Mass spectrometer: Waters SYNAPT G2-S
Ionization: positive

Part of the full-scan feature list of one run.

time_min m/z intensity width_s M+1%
0.77 203.0524 7.7e4 12 -
0.77 118.0867 2.5e4 20 6
0.77 144.1021 8.4e3 21 9
0.77 169.9860 3.9e3 12 -
0.84 158.1175 1.7e4 13 -
0.90 135.0034 2.8e3 16 -
0.98 210.0503 4.0e3 15 -
0.98 353.1023 2.3e3 15 -
0.98 149.0191 2.3e3 15 -
0.98 173.0784 2.0e3 28 -
1.04 188.0704 1.0e5 12 11
1.04 305.1559 7.7e4 20 12
1.04 120.0811 5.6e4 16 10
1.04 146.0602 4.8e4 12 10
1.04 217.1041 2.1e4 16 -
1.04 118.0655 1.7e4 12 -
1.04 144.0806 1.6e4 12 -
1.04 160.0757 1.2e4 20 -
1.04 249.0608 1.0e4 16 -
1.04 232.1537 8.3e3 16 -
1.04 170.0601 7.8e3 16 -
1.04 103.0545 6.7e3 16 -
1.04 227.0788 5.5e3 25 -
1.04 166.0862 5.3e3 16 -
1.04 155.0895 4.8e3 20 -
1.04 201.0734 4.2e3 16 -
1.04 143.0733 3.5e3 12 -
1.04 142.0656 3.0e3 12 -
1.04 195.0359 2.5e3 16 -
1.04 117.0577 2.1e3 16 -
1.04 115.0544 1.9e3 16 -
1.10 349.1819 7.4e4 15 -
1.10 327.1993 5.1e3 20 -
1.10 131.9299 3.0e3 20 -
1.23 393.2077 2.9e4 12 15
1.23 114.9844 5.4e3 31 5
1.23 209.9637 3.5e3 53 12
1.23 111.9844 1.9e3 36 -
1.31 191.9407 6.4e3 59 -
1.31 174.0339 2.6e3 36 -
1.31 113.9767 1.9e3 49 -
1.45 287.9406 2.9e3 49 12
1.56 155.0028 4.1e3 64 -
1.70 141.9587 8.5e3 64 -
1.84 113.9639 1.2e4 311 6
1.91 120.0810 1.2e4 15 10
1.91 173.0784 4.6e3 15 -
1.97 437.2339 4.1e4 20 18
1.97 432.2784 1.8e3 32 -
2.03 217.1041 8.4e3 15 -
2.11 188.0705 4.5e4 12 -
2.11 146.0603 2.1e4 12 -
2.11 393.2079 1.7e4 16 20
2.11 144.0807 6.6e3 12 -
2.11 261.1307 6.3e3 16 -
2.11 118.0654 6.2e3 12 -
2.11 157.0832 3.0e3 16 -
2.11 170.0598 3.0e3 12 -
2.11 201.0742 2.4e3 20 -
2.17 197.1279 2.3e3 16 -
2.24 349.1819 4.9e4 21 -
2.24 407.1873 5.1e3 16 -
2.24 215.1247 4.7e3 16 -
2.24 225.1093 3.6e3 21 -
2.24 275.1451 2.0e3 16 -
2.38 223.0937 2.0e3 15 -
2.44 457.1789 2.3e4 28 -
2.44 437.2344 1.4e4 12 -
2.50 227.0885 2.0e3 15 11
2.58 209.0782 1.1e4 16 12
2.58 188.0736 2.6e3 12 -
2.96 239.0877 3.8e3 23 -
3.18 273.1661 1.9e3 25 17
3.43 241.1042 1.0e4 25 -
3.43 499.1892 2.1e3 16 27
3.51 250.8993 2.6e3 260 23
3.57 239.0889 2.1e3 16 -
3.64 112.9562 2.5e3 244 -
3.70 245.8938 3.2e3 288 -
3.78 167.9171 2.8e3 244 -
4.03 185.1144 4.5e3 16 -
4.17 268.9096 7.0e3 280 -
4.25 549.1807 8.4e3 15 17
4.25 151.9223 2.7e3 245 -
4.30 179.0636 9.1e4 16 -
4.36 215.1268 2.9e3 15 8
4.44 211.0937 1.1e4 12 -
4.44 227.0584 1.1e4 12 -
4.44 283.0489 9.5e3 15 20
4.44 198.0332 9.3e3 15 -
4.44 233.0754 7.0e3 12 -
4.44 319.9996 6.5e3 15 23
4.44 139.0066 4.7e3 15 -
4.44 155.9869 3.1e3 15 -
4.44 209.0481 2.9e3 12 -
4.44 243.0303 2.8e3 15 -
4.44 245.0311 2.8e3 15 -
4.44 475.1449 2.3e3 25 12
4.44 413.2643 2.1e3 252 25
4.44 242.0227 2.1e3 15 -
4.58 255.1194 9.3e3 28 16
4.77 130.9667 2.4e3 244 -
4.83 195.9119 8.3e3 252 -
4.96 126.9717 1.9e3 273 12
5.18 233.1140 3.7e3 20 18
5.24 152.0164 2.2e4 15 7
5.24 122.5015 2.1e3 15 -
5.29 208.9433 3.5e3 248 -
5.29 236.9380 2.5e3 248 15
5.37 233.0779 2.7e3 16 -
5.43 190.9330 7.7e3 252 -
5.51 137.9876 8.1e3 280 -
5.56 755.3640 4.9e3 16 -
5.56 755.6158 3.6e3 16 -
5.56 218.9276 2.8e3 240 -
5.70 233.0771 3.0e3 16 -
5.97 715.1926 2.1e3 28 -
6.03 413.2649 2.0e3 196 -
6.11 748.2440 2.9e3 37 -
6.11 748.3734 2.8e3 15 -
6.11 714.8680 1.9e3 33 72
6.23 269.1351 1.2e5 16 13
6.23 229.1428 3.8e4 16 -
6.23 848.9561 7.8e3 12 -
6.23 813.7464 7.5e3 12 -
6.23 811.7433 7.2e3 21 -
6.23 847.6914 6.9e3 12 71
6.23 848.4195 6.9e3 21 50
6.23 814.3122 6.6e3 17 -
6.23 848.5572 5.9e3 16 -
6.23 849.2292 5.3e3 16 -
6.23 848.8663 4.9e3 21 -
6.23 847.7826 4.0e3 12 -
6.23 813.2637 3.6e3 29 -
6.23 813.0484 3.4e3 12 -
6.23 813.4933 3.4e3 12 168
6.23 812.6148 3.3e3 33 -
6.23 811.6598 3.1e3 29 -
6.23 811.8695 2.8e3 29 -
6.23 748.6117 2.8e3 21 -
6.23 812.5659 2.6e3 17 -
6.23 781.1725 2.1e3 21 -
6.23 810.9492 2.0e3 20 -
6.31 780.5472 3.4e3 34 -
6.31 847.5054 2.8e3 21 -
6.31 848.1910 2.4e3 25 -
6.31 845.9289 1.8e3 34 -
6.37 849.7879 2.1e3 21 -
6.37 814.6766 1.9e3 33 -
6.45 703.5712 2.7e3 49 52
6.45 756.5483 1.8e3 66 -
6.51 828.5475 3.3e3 32 53
6.59 183.9880 2.3e3 16 -
6.59 462.2652 1.9e3 12 -
6.65 140.0683 2.4e3 135 -
6.65 235.1297 2.2e3 12 -
6.79 291.1553 3.2e3 17 -
6.79 609.3775 2.0e3 34 -
6.99 213.1460 7.6e3 25 12
6.99 810.5913 4.0e3 42 -
6.99 249.1454 2.0e3 25 -
7.07 171.1011 2.4e3 12 -
7.13 261.1091 1.5e4 20 17
7.13 477.2834 4.0e3 17 -
7.13 499.2948 3.7e3 17 -
7.13 521.3081 2.5e3 20 -
7.19 462.2657 3.1e3 37 -
7.27 550.3274 3.0e3 34 -
7.27 572.3418 2.9e3 25 -
7.27 594.3526 2.3e3 37 -
7.33 528.3167 4.2e3 13 -
7.33 277.1400 2.1e3 25 -
7.41 288.2888 7.3e4 17 18
7.41 645.3880 2.2e3 13 -
7.47 535.3242 5.9e3 12 63
7.47 491.2985 5.7e3 29 -
7.47 513.3112 5.6e3 12 42
7.47 557.3377 5.4e3 12 66
7.47 601.3628 3.3e3 13 61
7.47 623.3784 3.1e3 13 73
7.55 304.2837 1.4e5 12 -
7.55 244.2632 4.1e4 12 -
7.55 167.9936 1.0e4 16 -
7.61 302.2681 1.4e4 20 22
7.61 291.1554 1.3e4 20 -
7.61 608.3698 5.3e3 12 -
7.61 271.1872 4.0e3 20 -
7.61 630.8847 3.6e3 29 -
7.67 286.2733 2.7e4 16 -
7.67 506.3021 3.0e3 25 -
7.75 316.3199 3.2e4 25 20
7.75 275.1609 4.9e3 12 -
7.89 425.2597 4.8e3 13 -
7.89 447.2701 4.5e3 21 -
7.89 469.2847 4.4e3 41 -
7.89 330.2992 4.1e3 29 -
7.89 100.9570 3.7e3 167 -
7.89 115.9643 2.8e3 199 -
7.95 272.2939 2.8e4 17 -
7.95 542.3314 1.2e4 21 52
7.95 586.3573 6.4e3 17 67
7.95 608.3702 6.2e3 17 57
7.95 564.8454 6.2e3 21 -
7.95 139.9880 5.7e3 171 -
7.95 314.3048 4.4e3 17 -
7.95 505.9663 2.1e3 33 -
8.04 476.2933 1.8e4 17 -
8.04 498.3060 1.5e4 21 46
8.04 681.4168 7.4e3 16 -
8.04 520.8208 6.0e3 21 -
8.04 476.6159 3.3e3 17 -
8.04 461.9410 2.9e3 21 129
8.04 506.2944 2.8e3 26 -
8.04 648.4164 2.5e3 24 90
8.04 645.3814 2.0e3 21 -
8.10 593.3647 2.6e4 24 61
8.10 615.3783 1.9e4 17 66
8.10 432.2672 1.5e4 12 -
8.10 454.2800 1.5e4 26 -
8.10 637.3907 1.4e4 21 75
8.10 659.4042 9.8e3 16 75
8.10 510.6396 6.3e3 26 82
8.10 590.8874 5.3e3 12 66
8.10 612.9008 4.9e3 26 69
8.10 539.9885 4.5e3 38 -
8.10 754.9658 3.8e3 26 -
8.10 582.3731 3.8e3 43 -
8.10 634.9139 3.7e3 29 64
8.10 525.6501 3.7e3 21 -
8.10 554.9957 3.6e3 38 -
8.10 604.3873 3.0e3 21 -
8.10 832.5780 2.0e3 38 -
8.10 569.6740 1.9e3 42 -
8.16 549.3381 3.6e4 33 59
8.16 571.3531 2.7e4 16 59
8.16 710.9409 9.2e3 21 -
8.16 481.2886 8.8e3 21 -
8.16 495.9640 7.5e3 21 78
8.16 732.4508 7.4e3 21 84
8.16 579.3419 6.6e3 17 -
8.16 410.7559 4.7e3 21 -
8.16 685.9492 4.2e3 29 -
8.16 707.9600 3.7e3 51 74
8.16 603.3630 3.7e3 17 73
8.16 699.4443 2.9e3 24 -
8.16 718.4284 2.8e3 21 -
8.16 655.4175 2.5e3 34 -
8.16 776.4805 2.1e3 38 -
8.16 632.7128 1.9e3 38 -
8.24 505.3135 4.0e4 26 49
8.24 483.3012 3.8e4 14 -
8.24 644.3990 3.7e4 14 69
8.24 527.3265 3.1e4 17 54
8.24 666.4120 2.2e4 17 68
8.24 688.4253 1.5e4 17 68
8.24 529.9863 1.1e4 26 96
8.24 544.6620 1.0e4 21 75
8.24 652.3891 9.6e3 26 34
8.24 518.3221 8.4e3 17 -
8.24 466.6135 7.6e3 21 73
8.24 451.9372 7.5e3 21 74
8.24 663.9339 7.0e3 21 69
8.24 611.3934 6.8e3 34 -
8.24 559.3376 6.6e3 25 74
8.24 535.3136 6.1e3 12 -
8.24 783.9849 5.9e3 51 -
8.24 588.6859 4.8e3 34 62
8.24 574.0125 4.6e3 29 105
8.24 674.4023 4.1e3 24 -
8.24 141.9835 2.7e3 137 -
8.24 677.4327 2.5e3 38 -
8.24 245.1530 2.0e3 16 -
8.30 600.3734 5.4e4 17 61
8.30 578.3603 5.4e4 12 64
8.30 622.3859 4.0e4 21 67
8.30 739.4587 1.8e4 21 -
8.30 500.6349 1.5e4 21 79
8.30 515.3112 1.3e4 21 72
8.30 597.8955 1.3e4 25 -
8.30 608.3636 1.2e4 21 -
8.30 619.9084 1.1e4 21 65
8.30 761.4720 9.5e3 17 84
8.30 259.1674 7.8e3 17 -
8.30 491.2892 6.0e3 17 -
8.30 437.2631 5.9e3 14 -
8.30 593.6959 5.9e3 17 -
8.30 608.0330 5.1e3 33 -
8.30 736.9801 4.6e3 37 -
8.30 622.7092 3.3e3 21 101
8.30 606.3830 3.2e3 21 -
8.30 637.7166 3.0e3 37 -
8.38 534.3346 6.6e4 14 -
8.38 556.3473 5.9e4 26 62
8.38 673.4201 4.8e4 14 73
8.38 695.4325 3.3e4 22 69
8.38 717.4457 2.1e4 22 64
8.38 564.3398 1.9e4 17 -
8.38 670.9411 1.6e4 22 -
8.38 471.2851 1.5e4 21 75
8.38 485.9606 1.4e4 21 75
8.38 549.6678 1.3e4 14 -
8.38 564.0076 1.1e4 30 -
8.38 692.9552 9.9e3 26 -
8.38 681.4086 9.3e3 17 -
8.38 578.6811 7.9e3 39 84
8.38 703.4252 6.7e3 29 55
8.38 834.5188 5.0e3 17 -
8.38 562.3559 4.9e3 33 -
8.38 372.3462 4.5e3 30 -
8.38 554.6625 3.8e3 42 -
8.38 727.4409 2.4e3 46 -
8.38 671.7424 2.3e3 25 -
8.38 686.4157 2.2e3 25 -
8.38 656.7343 2.1e3 21 -
8.45 629.3942 7.6e4 21 66
8.45 494.3218 7.3e4 17 -
8.45 512.3228 6.6e4 26 -
8.45 651.4068 5.9e4 17 64
8.45 519.9828 2.1e4 26 50
8.45 626.9156 1.9e4 26 67
8.45 768.4803 1.9e4 21 77
8.45 505.6415 1.7e4 12 -
8.45 534.6578 1.6e4 22 86
8.45 649.4306 1.2e4 26 -
8.45 598.0313 1.1e4 21 92
8.45 790.4917 1.1e4 26 81
8.45 618.4033 9.7e3 26 -
8.45 640.4137 9.3e3 26 -
8.45 612.7074 8.0e3 14 99
8.45 766.0005 6.4e3 22 97
8.45 627.3795 6.0e3 39 88
8.45 638.3835 5.2e3 17 49
8.45 754.4587 5.0e3 38 76
8.45 757.4852 3.2e3 30 -
8.45 618.3704 2.6e3 34 -
8.45 303.1954 2.0e3 38 -
8.53 568.3370 3.9e5 16 31
8.53 585.3684 8.6e4 12 59
8.53 607.3812 6.7e4 21 63
8.53 702.4409 5.3e4 12 74
8.53 724.4541 3.9e4 21 67
8.53 468.2959 3.6e4 12 -
8.53 746.9682 2.0e4 16 -
8.53 582.8900 2.0e4 12 -
8.53 554.0052 1.8e4 30 82
8.53 490.6324 1.7e4 25 79
8.53 476.2907 1.6e4 12 -
8.53 568.6808 1.5e4 21 84
8.53 593.3545 1.5e4 30 -
8.53 721.9751 1.4e4 12 73
8.53 583.3561 1.2e4 34 79
8.53 691.4484 9.2e3 25 -
8.53 567.3626 5.3e3 25 -
8.53 646.7300 4.7e3 34 -
8.53 661.4066 4.1e3 51 -
8.53 827.5087 3.9e3 30 -
8.53 189.1483 3.0e3 47 -
8.53 829.5072 2.7e3 25 -
8.53 281.1831 2.7e3 39 -
8.59 544.3376 1.7e6 18 -
8.59 542.3195 1.1e5 18 26
8.59 680.4278 5.8e4 18 71
8.59 797.5007 1.9e4 21 78
8.59 677.9500 1.9e4 13 -
8.59 539.3306 1.7e4 21 75
8.59 547.3521 1.2e4 25 -
8.59 461.2814 1.2e4 13 -
8.59 819.5138 1.2e4 35 89
8.59 647.4240 1.1e4 13 -
8.59 710.4313 1.0e4 16 53
8.59 841.5258 8.8e3 26 -
8.59 617.3785 8.4e3 18 -
8.59 632.0537 6.3e3 26 90
8.59 795.0222 6.2e3 13 96
8.59 805.4938 4.7e3 37 -
8.59 537.6772 3.9e3 21 -
8.59 552.6878 3.5e3 25 -
8.59 784.4795 3.3e3 37 -
8.59 708.4507 3.3e3 26 -
8.65 636.4020 9.6e4 25 66
8.65 658.4152 6.8e4 16 71
8.65 541.3427 6.7e4 16 57
8.65 753.4741 3.6e4 25 74
8.65 509.9797 2.5e4 25 83
8.65 775.4881 2.4e4 16 38
8.65 655.9368 2.0e4 16 -
8.65 524.6546 2.0e4 16 86
8.65 634.4256 1.7e4 25 -
8.65 588.0273 1.6e4 21 100
8.65 644.3901 1.5e4 21 -
8.65 602.7017 1.3e4 30 85
8.65 750.9955 1.1e4 12 -
8.65 145.1223 4.5e3 60 -
8.65 741.4562 4.1e3 60 -
8.65 666.0757 3.7e3 34 -
8.65 785.4852 2.7e3 42 -
8.65 124.9647 2.6e3 109 -
8.74 592.3762 9.7e4 14 60
8.74 614.3894 7.8e4 18 -
8.74 709.4486 5.7e4 21 77
